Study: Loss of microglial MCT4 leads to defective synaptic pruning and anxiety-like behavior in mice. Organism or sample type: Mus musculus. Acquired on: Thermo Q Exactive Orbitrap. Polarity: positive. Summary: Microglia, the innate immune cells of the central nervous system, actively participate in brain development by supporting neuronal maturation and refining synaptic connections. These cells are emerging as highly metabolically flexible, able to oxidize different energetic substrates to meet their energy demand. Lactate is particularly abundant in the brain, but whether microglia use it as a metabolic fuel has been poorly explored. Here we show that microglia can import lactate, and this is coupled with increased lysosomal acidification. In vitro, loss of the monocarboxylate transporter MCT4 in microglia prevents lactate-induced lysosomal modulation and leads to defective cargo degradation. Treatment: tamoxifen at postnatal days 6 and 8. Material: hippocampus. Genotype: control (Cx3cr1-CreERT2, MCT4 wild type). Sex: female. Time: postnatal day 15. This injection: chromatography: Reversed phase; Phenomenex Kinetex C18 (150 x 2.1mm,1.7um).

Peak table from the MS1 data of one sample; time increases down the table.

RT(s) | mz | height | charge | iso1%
149 | 122.925 | 2.5e4 | - | -
149 | 90.977 | 1.8e4 | - | -
149 | 106.951 | 8.7e3 | - | -
149 | 258.900 | 6.2e3 | - | -
149 | 190.912 | 5.5e3 | - | -
149 | 206.886 | 4.1e3 | - | -
149 | 290.847 | 3.4e3 | - | -
149 | 124.923 | 3.1e3 | - | -
149 | 81.988 | 2.9e3 | - | -
149 | 146.981 | 2.9e5 | 1 | 4
149 | 69.045 | 4.2e4 | - | -
149 | 368.340 | 3.2e4 | - | -
149 | 145.986 | 2.5e4 | - | -
149 | 86.097 | 2.3e4 | - | -
149 | 105.954 | 8.3e3 | - | -
149 | 137.046 | 6.9e3 | - | -
149 | 108.081 | 4.6e3 | - | -
149 | 145.980 | 4.1e3 | - | -
149 | 144.988 | 3.9e3 | - | -
149 | 174.128 | 3.9e3 | - | -
150 | 254.248 | 5.6e5 | 1 | 15
150 | 132.048 | 3.1e3 | - | -
150 | 185.115 | 2.9e3 | - | -
151 | 189.053 | 4.0e3 | - | -
151 | 105.042 | 1.8e5 | - | -
151 | 367.336 | 1.2e5 | - | -
151 | 114.066 | 7.2e4 | 1 | 5
151 | 74.071 | 5.2e4 | - | -
151 | 84.057 | 1.8e4 | - | -
151 | 152.022 | 9.1e3 | - | -
151 | 369.343 | 5.0e3 | - | -
151 | 136.048 | 3.2e3 | - | -
151 | 408.363 | 3.0e3 | - | -
152 | 502.293 | 3.8e4 | 1 | 29
152 | 684.204 | 4.7e3 | - | -
152 | 844.526 | 3.8e3 | - | -
152 | 87.398 | 3.0e3 | - | -
152 | 379.300 | 3.2e3 | - | -
152 | 84.731 | 2.7e3 | - | -
153 | 280.264 | 2.0e5 | 1 | 18
153 | 263.237 | 1.3e4 | - | -
153 | 526.293 | 3.6e4 | 1 | 41
153 | 530.288 | 3.3e4 | 1 | 28
153 | 110.522 | 8.3e3 | - | -
154 | 242.248 | 2.3e4 | 1 | 15
154 | 87.062 | 6.4e3 | - | -
154 | 152.047 | 2.9e3 | - | -
154 | 101.074 | 2.8e3 | - | -
155 | 685.205 | 3.0e3 | - | -
155 | 74.071 | 4.9e4 | - | -
155 | 140.082 | 3.3e4 | - | -
155 | 379.337 | 5.0e3 | - | -
155 | 173.079 | 4.5e3 | - | -
155 | 760.643 | 3.3e3 | - | -
155 | 81.729 | 2.8e3 | - | -
155 | 342.337 | 2.7e3 | - | -
156 | 84.508 | 4.1e4 | - | -
156 | 397.347 | 2.4e4 | 1 | 31
156 | 81.617 | 6.1e3 | - | -
156 | 89.617 | 5.6e3 | - | -
156 | 415.358 | 4.9e3 | - | -
156 | 87.399 | 4.1e3 | - | -
156 | 228.232 | 7.5e3 | - | -
157 | 105.042 | 1.8e5 | - | -
157 | 83.058 | 1.5e4 | - | -
157 | 89.507 | 7.9e3 | - | -
158 | 256.264 | 1.5e4 | - | -
158 | 268.264 | 8.3e4 | - | -
158 | 86.097 | 2.8e4 | - | -
158 | 79.990 | 2.3e4 | - | -
158 | 122.925 | 2.3e4 | - | -
158 | 106.951 | 8.9e3 | - | -
158 | 258.900 | 7.3e3 | - | -
158 | 81.988 | 3.4e3 | - | -
159 | 144.982 | 5.0e5 | - | -
159 | 768.555 | 3.2e5 | 1 | 48
159 | 110.020 | 1.0e5 | - | -
159 | 69.045 | 5.6e4 | - | -
159 | 789.621 | 3.8e4 | - | -
159 | 838.633 | 1.1e4 | - | -
159 | 122.097 | 1.0e4 | - | -
159 | 85.505 | 8.0e3 | - | -
159 | 81.617 | 7.9e3 | - | -
159 | 89.507 | 7.4e3 | - | -
159 | 730.594 | 7.0e3 | - | -
159 | 411.741 | 6.9e3 | 2 | 51
159 | 87.398 | 5.6e3 | - | -
159 | 224.988 | 5.1e3 | - | -
159 | 746.569 | 4.9e3 | - | -
159 | 342.265 | 4.0e3 | - | -
159 | 836.544 | 3.8e3 | - | -
159 | 131.035 | 3.7e3 | - | -
159 | 815.635 | 3.3e3 | - | -
159 | 733.612 | 3.2e3 | - | -
159 | 290.847 | 3.1e3 | - | -
159 | 793.593 | 2.6e3 | - | -
159 | 165.983 | 2.6e3 | - | -
159 | 178.991 | 5.1e3 | - | -
160 | 502.293 | 4.1e4 | 1 | 32
160 | 707.542 | 2.7e4 | - | -
160 | 736.577 | 2.0e4 | - | -
160 | 731.607 | 1.8e4 | - | -
160 | 85.393 | 1.6e4 | - | -
160 | 84.284 | 8.6e3 | - | -
160 | 771.565 | 8.3e3 | - | -
160 | 757.558 | 8.3e3 | - | -
160 | 173.079 | 7.1e3 | - | -
160 | 836.613 | 5.6e3 | - | -
160 | 89.729 | 3.9e3 | - | -
160 | 89.953 | 3.7e3 | - | -
160 | 120.048 | 3.2e3 | - | -
160 | 834.529 | 3.1e3 | - | -
160 | 386.291 | 3.0e3 | - | -
160 | 138.058 | 3.0e3 | - | -
160 | 813.621 | 7.4e3 | - | -
161 | 84.058 | 2.1e4 | - | -
161 | 745.558 | 6.5e3 | - | -
161 | 884.545 | 5.8e3 | - | -
161 | 81.729 | 3.5e3 | - | -
161 | 748.614 | 3.3e3 | - | -
161 | 101.071 | 4.4e5 | - | -
161 | 105.042 | 1.8e5 | - | -
161 | 84.064 | 1.5e5 | - | -
161 | 786.602 | 1.1e5 | - | -
161 | 110.020 | 9.0e4 | - | -
161 | 706.539 | 6.6e4 | - | -
161 | 770.561 | 3.9e4 | - | -
161 | 746.606 | 2.7e4 | - | -
161 | 84.619 | 2.6e4 | - | -
161 | 763.596 | 2.5e4 | - | -
161 | 74.097 | 2.1e4 | - | -
161 | 111.020 | 1.6e4 | 1 | 15
161 | 796.586 | 9.6e3 | - | -
161 | 790.622 | 9.5e3 | - | -
161 | 89.841 | 7.6e3 | - | -
161 | 89.507 | 7.0e3 | - | -
161 | 760.643 | 5.9e3 | - | -
161 | 556.304 | 5.8e3 | - | -
161 | 84.731 | 5.0e3 | - | -
161 | 89.953 | 3.7e3 | - | -
161 | 87.622 | 3.5e3 | - | -
161 | 840.641 | 3.4e3 | - | -
161 | 792.591 | 3.3e3 | - | -
161 | 864.648 | 3.3e3 | - | -
161 | 704.579 | 3.3e3 | - | -
161 | 594.377 | 3.2e3 | - | -
161 | 78.503 | 3.1e3 | - | -
161 | 132.035 | 3.0e3 | - | -
162 | 104.107 | 1.0e5 | - | -
162 | 223.989 | 3.9e4 | 1 | 5
162 | 110.522 | 8.3e3 | - | -
162 | 87.836 | 3.5e3 | - | -
162 | 496.340 | 2.4e5 | - | -
162 | 759.574 | 8.8e4 | - | -
162 | 730.539 | 2.3e4 | - | -
162 | 184.074 | 1.2e4 | - | -
162 | 498.346 | 1.1e4 | - | -
162 | 708.545 | 8.5e3 | - | -
162 | 814.630 | 7.4e3 | - | -
162 | 85.169 | 5.2e3 | - | -
162 | 84.395 | 4.5e3 | - | -
162 | 84.945 | 4.1e3 | - | -
162 | 81.729 | 3.9e3 | - | -
162 | 842.564 | 3.1e3 | - | -
162 | 701.560 | 2.8e3 | - | -
162 | 761.518 | 2.7e3 | - | -
163 | 528.310 | 3.7e3 | - | -
164 | 86.097 | 2.7e4 | - | -
164 | 731.543 | 9.9e3 | - | -
164 | 110.522 | 8.0e3 | - | -
164 | 342.337 | 5.3e3 | - | -
164 | 155.155 | 4.5e3 | - | -
164 | 144.976 | 4.1e3 | - | -
164 | 122.925 | 2.3e4 | - | -
164 | 798.542 | 1.8e4 | 1 | 56
164 | 90.977 | 1.6e4 | - | -
164 | 820.526 | 8.3e3 | - | -
164 | 274.874 | 8.1e3 | - | -
164 | 242.926 | 7.4e3 | - | -
164 | 375.215 | 6.2e3 | - | -
164 | 217.105 | 6.0e3 | - | -
164 | 173.079 | 5.2e3 | - | -
164 | 156.042 | 5.0e3 | - | -
164 | 546.525 | 4.3e3 | 1 | 38
164 | 844.526 | 3.9e3 | - | -
164 | 144.988 | 3.8e3 | - | -
164 | 369.353 | 3.3e3 | - | -
164 | 174.938 | 2.7e3 | - | -
165 | 110.020 | 8.5e4 | - | -
165 | 497.344 | 6.3e4 | - | -
165 | 767.543 | 5.4e4 | - | -
165 | 729.592 | 1.5e4 | - | -
165 | 841.558 | 1.0e4 | - | -
165 | 338.342 | 8.3e3 | - | -
165 | 795.574 | 7.1e3 | - | -
165 | 518.322 | 5.8e3 | - | -
165 | 466.330 | 5.5e3 | - | -
165 | 102.034 | 4.8e3 | - | -
165 | 87.836 | 4.7e3 | - | -
165 | 84.731 | 4.4e3 | - | -
